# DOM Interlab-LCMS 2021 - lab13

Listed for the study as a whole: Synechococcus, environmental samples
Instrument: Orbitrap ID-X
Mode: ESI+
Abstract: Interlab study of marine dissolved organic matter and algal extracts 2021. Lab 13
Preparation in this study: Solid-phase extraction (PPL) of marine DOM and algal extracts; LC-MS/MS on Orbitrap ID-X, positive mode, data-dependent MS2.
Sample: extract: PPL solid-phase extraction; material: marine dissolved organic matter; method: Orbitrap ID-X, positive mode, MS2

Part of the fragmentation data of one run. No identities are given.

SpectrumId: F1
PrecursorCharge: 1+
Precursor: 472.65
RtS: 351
mzs: [359.47, 373.50, 377.50, 387.49, 391.53, 401.56, 405.52, 409.56, 419.55, 419.59, 423.55, 437.58, 437.61, 438.58, 455.61, 455.64, 472.68, 472.71]
intensities: [39, 31, 35, 26, 48, 30, 37, 37, 68, 46, 40, 100, 55, 37, 60, 30, 22, 24]

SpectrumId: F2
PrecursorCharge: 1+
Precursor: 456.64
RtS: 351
mzs: [343.46, 357.49, 361.49, 375.52, 385.51, 389.51, 393.54, 403.54, 403.57, 407.50, 407.54, 421.53, 421.57, 421.60, 422.57, 439.60, 456.64, 456.67]
intensities: [26, 27, 22, 37, 21, 27, 39, 68, 27, 17, 25, 33, 100, 22, 24, 68, 55, 19]

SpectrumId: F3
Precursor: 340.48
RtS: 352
mzs: [80.13, 88.13, 95.18, 102.16, 161.26, 166.25, 175.29, 182.23, 202.32, 203.31, 208.24, 234.38, 248.37, 262.40, 280.43, 294.46, 340.51, 340.55]
intensities: [9, 29, 13, 6, 6, 6, 7, 5, 11, 6, 4, 7, 7, 10, 53, 6, 100, 6]

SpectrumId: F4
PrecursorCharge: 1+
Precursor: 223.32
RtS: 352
mzs: [55.07, 93.16, 107.16, 107.19, 114.08, 115.15, 121.15, 121.18, 132.10, 135.21, 142.10, 145.21, 149.21, 163.24, 177.24, 181.27, 191.26, 205.29, 223.29, 223.32, 223.33, 223.35]
intensities: [7, 7, 9, 7, 10, 2, 2, 27, 2, 37, 5, 5, 100, 32, 5, 7, 8, 6, 7, 20, 6, 6]

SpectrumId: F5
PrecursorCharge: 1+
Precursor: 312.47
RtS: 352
mzs: [59.11, 101.16, 103.18, 117.17, 118.17, 161.24, 223.34, 263.41, 295.41, 295.43, 312.45, 312.49, 312.51, 312.53]
intensities: [22, 9, 3, 100, 2, 4, 3, 2, 3, 4, 3, 2, 3, 11]

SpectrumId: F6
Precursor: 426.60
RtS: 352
mzs: [103.14, 113.14, 149.19, 173.54, 181.23, 331.41, 331.45, 345.48, 349.47, 363.50, 373.50, 377.50, 391.49, 391.53, 391.56, 392.53, 409.52, 409.56, 426.56, 426.60, 426.64, 426.67]
intensities: [25, 9, 7, 12, 6, 6, 19, 20, 15, 23, 24, 15, 19, 58, 14, 13, 14, 48, 14, 29, 28, 100]

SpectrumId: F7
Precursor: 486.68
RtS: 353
mzs: [373.50, 373.66, 387.53, 391.53, 405.52, 405.56, 419.51, 419.55, 423.58, 433.54, 433.58, 433.61, 437.58, 451.57, 451.61, 451.64, 452.61, 469.63, 486.67, 486.70, 486.74, 486.86]
intensities: [13, 13, 12, 12, 10, 17, 7, 11, 10, 10, 24, 11, 11, 24, 36, 14, 14, 18, 7, 11, 6, 100]

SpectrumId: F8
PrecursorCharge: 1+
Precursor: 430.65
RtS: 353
mzs: [103.14, 103.18, 117.17, 147.21, 161.24, 289.39, 317.42, 335.44, 349.47, 367.50, 377.50, 377.53, 381.50, 395.53, 395.56, 413.55, 413.61, 430.65, 430.69]
intensities: [45, 7, 100, 5, 14, 5, 6, 5, 7, 6, 9, 7, 5, 19, 7, 8, 10, 20, 3]

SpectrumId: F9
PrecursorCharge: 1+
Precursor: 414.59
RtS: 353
mzs: [273.38, 301.37, 301.41, 319.40, 319.43, 333.43, 333.46, 347.46, 351.49, 361.49, 365.45, 365.49, 379.48, 379.51, 379.55, 397.51, 397.54, 414.59, 414.64, 414.67]
intensities: [23, 9, 29, 13, 34, 21, 44, 24, 33, 50, 11, 26, 30, 100, 23, 24, 63, 31, 27, 11]

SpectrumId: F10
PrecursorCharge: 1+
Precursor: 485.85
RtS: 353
mzs: [114.20, 227.40, 242.41, 259.46, 355.61, 372.65, 405.56, 419.55, 423.55, 433.54, 433.58, 433.62, 451.57, 451.61, 451.64, 467.82, 468.65, 469.60, 469.64, 485.70, 485.82, 485.85]
intensities: [8, 6, 8, 7, 6, 14, 7, 5, 5, 5, 12, 5, 11, 18, 5, 3, 3, 5, 8, 6, 4, 100]

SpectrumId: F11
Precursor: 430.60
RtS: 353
mzs: [103.14, 117.17, 161.24, 317.42, 331.45, 335.44, 349.47, 353.47, 363.47, 367.50, 377.50, 377.53, 381.50, 395.53, 395.56, 413.55, 413.61, 430.65, 430.69]
intensities: [52, 100, 15, 10, 9, 13, 15, 8, 9, 14, 18, 8, 12, 34, 11, 21, 9, 27, 6]

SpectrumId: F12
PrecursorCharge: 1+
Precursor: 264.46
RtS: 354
mzs: [58.12, 69.14, 91.14, 129.22, 172.30, 204.30, 204.34, 205.25, 205.29, 232.33, 232.36, 233.36, 246.36, 264.38, 264.42, 264.46, 264.49]
intensities: [9, 4, 65, 3, 31, 2, 2, 2, 2, 3, 3, 5, 3, 15, 10, 100, 3]

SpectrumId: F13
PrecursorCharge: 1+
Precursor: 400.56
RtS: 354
mzs: [103.14, 145.19, 251.43, 301.41, 305.40, 319.43, 333.43, 337.46, 347.46, 347.49, 351.45, 365.45, 365.49, 365.52, 383.51, 383.55, 400.56, 400.61, 400.64]
intensities: [17, 14, 26, 25, 38, 49, 26, 59, 45, 45, 38, 13, 100, 47, 79, 25, 32, 53, 35]

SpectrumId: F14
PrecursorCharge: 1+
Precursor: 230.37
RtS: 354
mzs: [85.11, 93.16, 107.19, 112.22, 130.25, 131.22, 135.21, 149.24, 167.27, 174.29, 177.27, 195.29, 213.32, 230.37, 230.40, 230.42]
intensities: [5, 3, 6, 3, 5, 2, 7, 23, 3, 10, 23, 100, 21, 3, 4, 2]

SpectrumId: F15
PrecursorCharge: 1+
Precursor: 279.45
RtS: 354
mzs: [72.15, 105.17, 120.20, 121.18, 132.23, 149.17, 163.24, 178.26, 180.28, 201.25, 219.27, 219.32, 220.28, 234.34, 247.35, 262.37, 279.37, 279.41, 279.45, 279.49]
intensities: [100, 4, 86, 3, 7, 8, 4, 4, 89, 5, 15, 4, 2, 5, 4, 9, 41, 24, 15, 8]

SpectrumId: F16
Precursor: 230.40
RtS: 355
mzs: [85.11, 93.16, 107.19, 112.22, 130.25, 131.22, 135.21, 149.24, 167.27, 174.28, 177.27, 195.29, 213.32, 230.37, 230.38, 230.40, 230.42]
intensities: [5, 3, 7, 8, 10, 2, 8, 23, 3, 22, 22, 100, 22, 4, 4, 10, 5]

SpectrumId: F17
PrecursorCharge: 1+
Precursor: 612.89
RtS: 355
mzs: [110.17, 124.20, 125.18, 142.23, 166.25, 170.25, 184.28, 185.28, 216.34]
intensities: [5, 16, 12, 27, 3, 6, 100, 9, 10]

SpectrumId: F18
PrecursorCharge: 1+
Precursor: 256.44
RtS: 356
mzs: [58.12, 93.16, 107.19, 124.20, 133.23, 179.25, 182.26, 196.29, 209.27, 224.31, 238.34, 238.42, 256.37, 256.39, 256.42, 256.44, 256.52]
intensities: [8, 8, 8, 6, 9, 5, 5, 10, 2, 11, 5, 6, 5, 6, 6, 100, 5]

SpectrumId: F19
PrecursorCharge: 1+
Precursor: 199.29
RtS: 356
mzs: [55.07, 55.11, 74.17, 79.13, 83.17, 93.16, 97.16, 111.15, 111.19, 115.15, 121.18, 129.18, 139.21, 167.24, 199.29, 199.38]
intensities: [8, 3, 7, 3, 5, 9, 3, 9, 17, 4, 7, 2, 100, 57, 3, 2]

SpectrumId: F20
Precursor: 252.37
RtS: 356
mzs: [57.09, 59.11, 60.11, 95.14, 126.14, 156.20, 169.25, 174.23, 192.26, 192.29, 193.24, 193.28, 220.28, 220.31, 234.31, 234.34, 252.34, 252.37, 252.41, 252.45]
intensities: [7, 100, 36, 4, 4, 3, 6, 5, 6, 15, 2, 8, 5, 11, 7, 6, 10, 21, 18, 46]

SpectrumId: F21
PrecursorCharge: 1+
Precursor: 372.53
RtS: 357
mzs: [231.33, 245.36, 273.38, 277.35, 277.38, 291.41, 295.41, 305.40, 309.44, 319.43, 319.47, 323.43, 337.46, 355.49, 372.53, 372.59, 372.62]
intensities: [24, 18, 17, 10, 22, 29, 19, 17, 32, 31, 19, 20, 63, 51, 18, 100, 86]

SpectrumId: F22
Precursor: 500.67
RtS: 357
mzs: [173.54, 373.46, 387.49, 401.52, 401.56, 419.55, 419.59, 429.58, 433.54, 433.58, 437.58, 447.57, 447.61, 465.60, 465.64, 465.67, 466.60, 483.63, 483.67, 500.70, 500.73, 500.80]
intensities: [34, 15, 31, 31, 31, 35, 39, 33, 35, 38, 35, 41, 75, 92, 100, 17, 46, 43, 46, 20, 32, 36]

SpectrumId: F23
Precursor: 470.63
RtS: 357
mzs: [371.52, 375.52, 389.54, 403.50, 407.54, 417.57, 421.53, 435.60, 453.63, 470.67]
intensities: [28, 29, 42, 28, 33, 68, 28, 100, 61, 67]

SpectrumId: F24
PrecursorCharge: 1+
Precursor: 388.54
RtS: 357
mzs: [86.18, 247.34, 275.36, 293.39, 307.42, 321.41, 325.45, 335.44, 335.48, 339.44, 353.44, 353.47, 353.51, 371.50, 388.57, 388.60, 388.63]
intensities: [54, 34, 30, 45, 50, 37, 46, 49, 31, 33, 13, 100, 36, 46, 36, 88, 94]

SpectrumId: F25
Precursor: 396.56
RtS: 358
mzs: [127.16, 158.22, 273.38, 287.41, 301.41, 315.44, 333.46, 343.46, 361.49, 361.52, 365.50, 378.53, 379.52, 380.51, 396.56, 396.59, 396.63]
intensities: [16, 29, 28, 27, 39, 42, 53, 34, 100, 53, 31, 36, 100, 32, 94, 62, 54]

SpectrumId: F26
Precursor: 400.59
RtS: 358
mzs: [103.14, 259.35, 277.38, 305.40, 319.43, 323.43, 333.43, 337.46, 347.46, 347.49, 351.46, 365.49, 365.52, 383.51, 400.56, 400.61, 400.65]
intensities: [9, 24, 24, 34, 42, 28, 26, 53, 33, 31, 25, 100, 50, 74, 37, 24, 26]

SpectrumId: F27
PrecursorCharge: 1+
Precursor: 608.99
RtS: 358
mzs: [87.13, 89.15, 90.15, 130.22, 131.20, 133.22, 134.22, 173.54, 175.27, 177.29, 178.29, 221.36, 265.43, 283.46, 309.50, 327.53, 503.81, 591.95, 592.95, 608.99]
intensities: [14, 100, 4, 2, 5, 84, 4, 3, 5, 27, 2, 6, 3, 3, 3, 2, 2, 50, 20, 29]

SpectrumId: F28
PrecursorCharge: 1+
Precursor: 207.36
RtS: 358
mzs: [57.09, 59.11, 73.14, 85.04, 109.17, 131.24, 161.26, 179.28, 190.27, 207.31, 207.32]
intensities: [8, 29, 100, 3, 4, 3, 2, 12, 3, 7, 4]

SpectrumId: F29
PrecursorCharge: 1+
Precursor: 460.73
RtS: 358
mzs: [89.15, 117.17, 118.17, 133.22, 161.24, 177.29, 365.49, 379.51, 389.51, 393.51, 397.54, 407.54, 407.57, 425.57, 426.57, 443.59, 443.69, 444.69, 460.66, 460.69, 460.73]
intensities: [29, 100, 4, 25, 13, 8, 3, 3, 3, 4, 3, 6, 4, 9, 4, 3, 29, 5, 2, 5, 15]

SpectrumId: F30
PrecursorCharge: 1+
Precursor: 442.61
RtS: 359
mzs: [301.41, 329.43, 343.46, 347.46, 361.49, 375.48, 379.51, 389.51, 389.54, 393.51, 407.50, 407.54, 407.57, 425.57, 425.60, 442.61, 442.64, 442.70]
intensities: [22, 23, 25, 32, 40, 30, 40, 45, 41, 31, 10, 100, 41, 69, 23, 44, 25, 11]

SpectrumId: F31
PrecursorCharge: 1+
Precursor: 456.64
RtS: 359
mzs: [315.44, 343.46, 357.49, 361.49, 375.52, 389.51, 393.54, 403.54, 403.57, 407.50, 407.54, 421.53, 421.57, 421.60, 422.57, 439.60, 456.64, 456.67]
intensities: [19, 23, 24, 32, 40, 27, 31, 44, 20, 9, 21, 31, 100, 28, 20, 63, 38, 22]

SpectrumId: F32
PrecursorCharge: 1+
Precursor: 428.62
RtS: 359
mzs: [87.13, 89.15, 173.54, 289.39, 317.42, 331.45, 335.44, 349.47, 363.47, 367.50, 377.50, 377.53, 381.50, 395.53, 395.56, 413.55]
intensities: [96, 21, 20, 23, 28, 22, 35, 49, 30, 44, 50, 31, 30, 100, 38, 47]

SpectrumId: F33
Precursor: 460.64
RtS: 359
mzs: [89.15, 117.17, 133.22, 161.24, 173.54, 177.29, 365.49, 379.51, 393.47, 393.51, 397.54, 407.54, 407.57, 411.54, 425.57, 425.60, 443.59, 443.69, 444.69, 460.66, 460.69, 460.73]
intensities: [30, 100, 26, 13, 8, 10, 9, 12, 4, 10, 9, 17, 10, 9, 25, 10, 12, 24, 3, 13, 12, 20]

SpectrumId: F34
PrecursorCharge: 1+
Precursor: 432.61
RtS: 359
mzs: [319.40, 319.43, 333.46, 337.43, 337.46, 347.46, 351.46, 351.49, 365.45, 365.48, 369.48, 369.52, 379.51, 383.51, 397.51, 397.54, 415.50, 415.57, 432.63, 432.67, 432.70]
intensities: [18, 38, 31, 25, 37, 30, 30, 43, 17, 44, 26, 28, 75, 27, 50, 97, 18, 36, 52, 100, 21]

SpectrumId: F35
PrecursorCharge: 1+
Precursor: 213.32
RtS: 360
mzs: [55.07, 79.13, 83.13, 93.16, 95.14, 105.17, 107.19, 117.19, 121.22, 131.22, 135.21, 149.24, 159.24, 167.27, 177.27, 195.30, 213.32]
intensities: [3, 7, 7, 12, 20, 7, 28, 17, 7, 28, 7, 37, 32, 8, 100, 23, 20]

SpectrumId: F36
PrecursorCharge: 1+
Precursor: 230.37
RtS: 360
mzs: [85.11, 93.16, 95.14, 107.19, 117.19, 121.22, 131.22, 135.21, 149.24, 159.24, 167.27, 177.27, 195.29, 213.32, 230.37, 230.42, 230.44]
intensities: [5, 4, 6, 11, 5, 3, 8, 7, 32, 11, 5, 64, 100, 50, 5, 4, 3]

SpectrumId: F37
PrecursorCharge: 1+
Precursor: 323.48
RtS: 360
mzs: [84.13, 98.16, 116.19, 120.20, 180.28, 231.34, 245.37, 249.33, 264.39, 274.34, 291.42, 292.41, 305.45, 306.44, 306.46, 323.48, 323.52]
intensities: [24, 61, 18, 55, 38, 32, 49, 10, 11, 4, 37, 20, 100, 17, 10, 27, 31]

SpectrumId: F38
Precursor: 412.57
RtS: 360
mzs: [175.23, 317.42, 331.45, 331.48, 335.44, 349.47, 359.47, 359.50, 363.47, 377.50, 377.53, 394.54, 395.53, 395.56, 412.57, 412.60]
intensities: [29, 32, 46, 31, 29, 46, 41, 42, 33, 100, 67, 33, 84, 49, 63, 53]

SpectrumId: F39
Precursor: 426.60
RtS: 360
mzs: [103.14, 313.42, 331.45, 345.48, 349.47, 359.43, 359.47, 363.50, 373.50, 377.50, 391.53, 391.56, 408.57, 409.52, 409.56, 426.56, 426.60, 426.63, 426.67]
intensities: [22, 24, 28, 45, 30, 10, 35, 51, 49, 23, 100, 27, 29, 25, 86, 25, 52, 36, 16]

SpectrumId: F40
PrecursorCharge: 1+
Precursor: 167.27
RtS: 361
mzs: [55.07, 55.11, 79.13, 81.15, 85.11, 91.14, 93.16, 95.14, 105.17, 107.16, 107.19, 109.17, 121.18, 121.22, 131.22, 139.18, 149.24, 167.24, 167.27]
intensities: [11, 5, 28, 22, 2, 8, 18, 10, 15, 48, 100, 56, 6, 26, 7, 3, 49, 7, 65]

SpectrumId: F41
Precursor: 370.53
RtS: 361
mzs: [159.22, 247.34, 268.40, 275.36, 289.39, 289.43, 307.42, 317.45, 328.48, 335.44, 335.48, 353.47, 353.51, 370.53, 370.57, 370.60]
intensities: [9, 6, 8, 8, 9, 9, 9, 9, 7, 15, 14, 15, 10, 100, 7, 12]

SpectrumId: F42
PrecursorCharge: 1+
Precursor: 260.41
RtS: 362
mzs: [81.15, 96.18, 109.17, 110.17, 124.20, 152.22, 173.55, 201.33, 203.31, 204.30, 218.33, 219.37, 231.34, 231.38, 245.36, 245.37]
intensities: [13, 27, 12, 27, 27, 100, 11, 10, 14, 21, 11, 19, 18, 53, 11, 18]

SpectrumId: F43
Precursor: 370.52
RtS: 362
mzs: [247.34, 261.37, 289.39, 289.43, 293.39, 307.42, 317.42, 317.45, 335.45, 335.48, 338.46, 352.49, 353.47, 353.51, 370.53, 370.60]
intensities: [13, 12, 13, 14, 12, 21, 12, 16, 28, 26, 13, 10, 27, 17, 100, 21]

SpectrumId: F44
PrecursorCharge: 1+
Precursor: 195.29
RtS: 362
mzs: [55.07, 69.07, 79.13, 85.11, 89.15, 91.14, 93.16, 95.14, 107.19, 114.08, 131.22, 135.21, 135.23, 138.20, 149.24, 153.24, 154.20, 157.21, 177.27, 195.28, 195.29, 195.31]
intensities: [7, 7, 13, 23, 26, 14, 22, 11, 24, 6, 17, 44, 18, 22, 51, 10, 19, 36, 37, 42, 100, 14]

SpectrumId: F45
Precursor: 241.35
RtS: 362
mzs: [55.07, 67.08, 93.16, 107.16, 107.19, 115.15, 121.18, 123.17, 123.20, 135.18, 135.21, 139.21, 149.21, 163.24, 167.24, 181.22, 181.27, 191.26, 195.30, 209.29, 223.32, 241.35]
intensities: [5, 5, 15, 22, 17, 4, 32, 5, 17, 5, 21, 61, 21, 39, 39, 12, 100, 16, 22, 28, 17, 18]

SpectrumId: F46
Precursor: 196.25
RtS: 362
mzs: [73.01, 79.13, 81.15, 91.04, 93.16, 106.17, 108.15, 109.17, 111.15, 114.08, 122.22, 132.11, 136.17, 137.20, 154.20, 155.22, 178.26, 178.30, 182.23, 196.25, 196.29, 196.33]
intensities: [7, 3, 13, 4, 3, 4, 5, 14, 6, 22, 5, 4, 3, 26, 100, 20, 5, 3, 5, 40, 22, 5]

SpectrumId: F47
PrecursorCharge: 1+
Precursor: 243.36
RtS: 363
mzs: [81.11, 85.11, 95.14, 107.16, 107.19, 119.20, 123.17, 123.20, 151.19, 151.23, 153.21, 161.26, 165.25, 167.24, 173.54, 179.28, 197.31, 207.31, 211.27, 211.31, 225.34]
intensities: [3, 2, 42, 41, 7, 8, 2, 6, 3, 100, 17, 15, 12, 34, 7, 21, 8, 7, 2, 7, 8]

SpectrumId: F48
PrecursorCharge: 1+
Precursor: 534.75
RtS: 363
mzs: [95.14, 99.14, 127.17, 153.21, 169.25, 217.30, 449.55, 453.62, 463.62, 467.62, 481.65, 499.63, 500.65, 503.67, 517.65, 517.70, 517.74, 518.68, 518.72, 534.73, 534.77, 534.81]
intensities: [23, 25, 23, 26, 23, 23, 27, 23, 33, 29, 58, 22, 41, 30, 24, 72, 25, 22, 38, 51, 100, 53]

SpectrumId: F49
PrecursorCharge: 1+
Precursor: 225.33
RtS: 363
mzs: [81.11, 95.14, 105.17, 107.16, 109.17, 111.15, 119.20, 133.23, 147.23, 151.22, 161.26, 165.25, 167.24, 179.28, 207.31, 225.34, 225.42]
intensities: [4, 37, 6, 100, 4, 6, 7, 4, 6, 65, 9, 8, 55, 12, 8, 7, 6]

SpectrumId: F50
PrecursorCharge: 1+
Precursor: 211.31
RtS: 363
mzs: [81.11, 81.15, 95.14, 95.18, 105.17, 107.16, 109.17, 123.20, 133.20, 151.19, 151.23, 151.26, 153.21, 165.25, 169.25, 179.25, 193.28, 211.31]
intensities: [8, 5, 11, 3, 4, 37, 7, 5, 3, 3, 100, 6, 30, 7, 3, 3, 4, 9]

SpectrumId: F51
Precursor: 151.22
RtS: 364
mzs: [53.09, 55.07, 67.12, 78.08, 79.13, 81.11, 81.15, 87.09, 89.15, 91.14, 95.14, 95.18, 103.16, 105.17, 106.14, 107.19, 109.17, 114.08, 123.20, 133.20, 151.23, 151.26]
intensities: [5, 15, 18, 5, 22, 84, 25, 9, 7, 11, 49, 18, 5, 28, 4, 5, 35, 5, 34, 9, 100, 13]

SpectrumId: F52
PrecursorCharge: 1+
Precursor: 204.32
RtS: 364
mzs: [81.15, 109.17, 111.15, 127.20, 137.20, 141.23, 155.22, 169.25, 173.25, 187.28]
intensities: [13, 36, 3, 3, 100, 2, 5, 10, 10, 20]

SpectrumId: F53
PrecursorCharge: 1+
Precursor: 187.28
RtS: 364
mzs: [55.07, 67.12, 79.13, 81.15, 91.14, 93.16, 109.17, 111.15, 119.17, 127.20, 137.20, 141.23, 155.22, 169.25, 173.25]
intensities: [2, 4, 6, 47, 4, 3, 82, 6, 4, 5, 100, 2, 5, 2, 2]

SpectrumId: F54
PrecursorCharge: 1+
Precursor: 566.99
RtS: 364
mzs: [96.18, 114.20, 173.54, 209.37, 210.38, 226.42, 227.40, 228.39, 321.58, 322.57, 323.57, 339.61, 340.60, 341.58, 434.78, 435.76, 436.77, 452.81, 453.79, 548.96, 549.97, 566.99]
intensities: [2, 9, 2, 11, 1, 4, 2, 5, 1, 10, 2, 3, 1, 3, 1, 11, 4, 2, 3, 32, 17, 100]

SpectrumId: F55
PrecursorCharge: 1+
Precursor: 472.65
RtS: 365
mzs: [345.48, 359.47, 373.50, 377.50, 391.53, 401.56, 405.52, 405.56, 409.55, 419.55, 419.59, 423.55, 437.58, 437.61, 438.58, 455.61, 472.68, 472.70, 472.74]
intensities: [24, 31, 24, 41, 44, 24, 47, 25, 40, 55, 51, 30, 100, 65, 29, 54, 26, 17, 20]

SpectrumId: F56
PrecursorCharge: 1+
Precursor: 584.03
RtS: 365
mzs: [114.20, 209.37, 228.39, 322.57, 435.77, 436.77, 453.79, 531.71, 548.96, 549.71, 549.74, 549.97, 566.99, 567.99]
intensities: [4, 5, 3, 7, 9, 2, 2, 3, 25, 3, 3, 12, 100, 51]

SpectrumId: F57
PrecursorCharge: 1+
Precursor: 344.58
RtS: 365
mzs: [62.12, 81.15, 84.16, 101.12, 102.19, 103.20, 119.15, 123.24, 128.23, 173.54, 184.35, 242.42, 309.44, 344.53, 344.56, 344.58]
intensities: [5, 7, 4, 6, 100, 3, 2, 20, 6, 4, 2, 5, 3, 9, 8, 68]

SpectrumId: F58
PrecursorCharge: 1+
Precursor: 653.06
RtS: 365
mzs: [87.13, 89.15, 90.15, 131.20, 133.22, 134.22, 173.54, 175.27, 177.29, 178.29, 221.36, 265.43, 283.46, 309.50, 353.57, 397.64, 591.95, 636.02, 637.02, 653.06]
intensities: [16, 100, 3, 5, 79, 4, 9, 5, 26, 3, 5, 3, 2, 4, 3, 2, 2, 52, 19, 36]

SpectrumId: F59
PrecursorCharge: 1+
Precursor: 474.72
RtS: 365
mzs: [87.13, 89.15, 103.14, 103.18, 117.17, 118.17, 147.21, 161.24, 361.49, 375.52, 393.51, 393.54, 407.54, 421.57, 439.56, 439.60, 440.60, 457.68, 458.69, 474.69, 474.72, 474.76]
intensities: [5, 4, 50, 6, 100, 6, 6, 14, 5, 4, 5, 4, 5, 7, 7, 11, 4, 8, 2, 2, 18, 2]

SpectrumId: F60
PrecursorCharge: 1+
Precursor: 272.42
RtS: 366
mzs: [90.14, 109.17, 111.15, 121.22, 123.24, 137.23, 139.25, 165.25, 167.27, 173.27, 209.32, 219.32, 237.35, 255.38, 272.43, 272.47]
intensities: [8, 12, 100, 9, 8, 8, 13, 11, 69, 8, 19, 9, 15, 37, 15, 13]

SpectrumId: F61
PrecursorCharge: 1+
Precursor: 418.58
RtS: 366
mzs: [149.17, 201.31, 277.38, 305.40, 319.43, 323.43, 337.46, 351.46, 355.49, 365.48, 365.52, 369.48, 383.51, 401.54, 418.57, 418.60, 418.64, 418.67]
intensities: [10, 23, 25, 32, 23, 31, 39, 35, 28, 50, 22, 32, 72, 32, 22, 35, 100, 82]

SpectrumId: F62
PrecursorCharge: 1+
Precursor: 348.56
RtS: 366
mzs: [115.19, 124.24, 199.24, 215.37, 257.44, 270.45, 298.48, 304.53, 313.44, 316.50, 317.43, 317.51, 330.53, 348.49, 348.52, 348.56, 348.60]
intensities: [2, 6, 1, 1, 1, 1, 2, 1, 2, 38, 2, 7, 1, 3, 3, 100, 3]

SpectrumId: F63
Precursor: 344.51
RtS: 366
mzs: [62.12, 81.15, 84.16, 101.12, 102.19, 119.15, 123.24, 128.23, 184.35, 309.44, 327.47, 344.53, 344.56, 344.58]
intensities: [5, 6, 3, 6, 100, 2, 21, 4, 3, 4, 2, 9, 16, 83]
